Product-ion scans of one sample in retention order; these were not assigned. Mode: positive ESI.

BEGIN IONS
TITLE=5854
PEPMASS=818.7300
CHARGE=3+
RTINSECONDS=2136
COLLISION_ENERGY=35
691.696 22
715.322 60
757.946 15
764.065 55
810.180 61
836.408 22
909.250 14
967.276 14
1002.058 21
1002.784 30
1045.529 21
1046.289 18
1081.376 100
1082.223 19
1145.295 30
1146.139 16
1911.481 22
1991.917 26
END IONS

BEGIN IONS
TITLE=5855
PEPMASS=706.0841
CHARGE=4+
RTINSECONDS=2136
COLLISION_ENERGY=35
557.084 100
642.272 31
646.613 19
652.057 28
652.672 45
679.602 32
695.361 41
697.876 19
738.214 73
780.997 33
818.711 37
847.405 23
855.430 45
856.031 59
856.660 34
868.593 24
874.195 55
1955.485 25
END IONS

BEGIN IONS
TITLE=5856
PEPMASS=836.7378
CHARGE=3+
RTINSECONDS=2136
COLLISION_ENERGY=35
285.210 3
742.188 6
775.192 2
800.670 2
821.386 4
822.151 2
825.776 2
1063.664 2
1103.742 2
1112.642 100
1162.153 3
1936.865 3
1949.579 2
1951.140 2
1965.910 2
1982.130 25
1990.033 5
1992.466 1
END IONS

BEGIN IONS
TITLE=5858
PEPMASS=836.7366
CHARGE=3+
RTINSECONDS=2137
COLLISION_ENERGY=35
285.196 3
742.268 5
775.278 3
821.660 3
957.135 1
1063.745 2
1104.037 2
1112.818 100
1113.686 2
1162.500 2
1906.952 2
1930.405 1
1992.975 1
END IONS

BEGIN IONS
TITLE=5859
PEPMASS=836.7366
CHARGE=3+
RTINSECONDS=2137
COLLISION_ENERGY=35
285.169 2
742.226 5
775.175 4
821.689 2
825.609 2
950.194 1
1063.548 2
1104.017 2
1112.625 100
1162.293 3
1847.699 1
1934.268 4
1938.259 3
1976.703 2
1981.813 1
1990.861 2
1994.818 2
END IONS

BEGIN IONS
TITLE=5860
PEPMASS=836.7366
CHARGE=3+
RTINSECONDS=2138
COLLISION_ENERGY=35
775.535 7
1112.541 100
1113.170 93
1113.812 33
1162.241 8
1861.964 22
1895.271 38
1920.406 11
1926.299 7
1945.825 14
1949.154 7
1971.307 8
1975.034 12
1981.411 28
1984.762 12
1985.777 7
1998.100 10
1999.265 9
END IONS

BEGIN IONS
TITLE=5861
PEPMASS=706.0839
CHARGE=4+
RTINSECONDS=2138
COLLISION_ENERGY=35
503.457 14
557.138 85
642.391 19
652.369 39
652.972 24
675.689 17
679.587 23
680.347 17
684.296 18
695.168 35
738.206 54
780.933 34
818.962 29
847.136 22
855.753 100
856.623 42
868.461 22
874.219 40
END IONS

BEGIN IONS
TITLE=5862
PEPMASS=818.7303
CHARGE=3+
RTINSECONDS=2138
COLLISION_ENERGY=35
668.408 17
691.557 18
697.115 19
715.298 68
763.854 40
810.242 73
836.370 24
966.785 20
1002.245 63
1045.800 49
1081.346 100
1082.171 26
1870.907 40
1966.570 16
1977.092 39
1986.285 83
1989.358 24
1999.957 42
END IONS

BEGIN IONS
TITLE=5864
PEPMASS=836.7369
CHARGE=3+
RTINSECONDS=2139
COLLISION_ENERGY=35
285.181 2
742.194 5
775.284 5
821.469 1
957.140 1
1063.583 2
1064.328 1
1103.898 1
1112.817 100
1113.776 1
1162.117 1
1902.658 5
1917.468 1
1988.714 1
1992.181 25
1995.192 1
END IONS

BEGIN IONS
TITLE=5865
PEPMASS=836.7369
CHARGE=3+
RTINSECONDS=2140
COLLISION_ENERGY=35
285.209 3
742.171 5
769.158 1
775.220 3
821.918 4
957.067 2
1063.656 3
1112.658 100
1162.167 2
1825.813 2
1870.848 18
1953.706 2
1956.184 3
1960.100 8
1972.607 1
1974.106 2
1988.216 3
1996.403 5
END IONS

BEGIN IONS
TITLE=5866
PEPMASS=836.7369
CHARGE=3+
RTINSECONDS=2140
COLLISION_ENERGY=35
285.174 3
742.189 5
742.836 2
775.139 2
775.784 1
821.657 1
1063.445 2
1112.838 100
1113.687 23
1162.780 3
1879.341 4
1929.986 11
1954.042 1
1954.784 2
1959.647 2
1975.832 4
1983.318 1
1985.921 5
END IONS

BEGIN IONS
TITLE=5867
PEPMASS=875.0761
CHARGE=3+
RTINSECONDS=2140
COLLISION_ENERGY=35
813.636 11
1045.198 10
1106.363 12
1918.529 25
1928.264 97
1947.488 14
1948.498 9
1949.774 26
1954.608 15
1959.363 14
1976.348 47
1980.887 16
1986.527 41
1991.183 14
1992.098 58
1994.725 9
1995.392 100
1997.304 34
END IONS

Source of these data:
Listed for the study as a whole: food metagenome, blank sample
Acquired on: LTQ-FT (Thermo Fisher Scientific)
Sample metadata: food: Liquid milk; organism: food metagenome
Dataset: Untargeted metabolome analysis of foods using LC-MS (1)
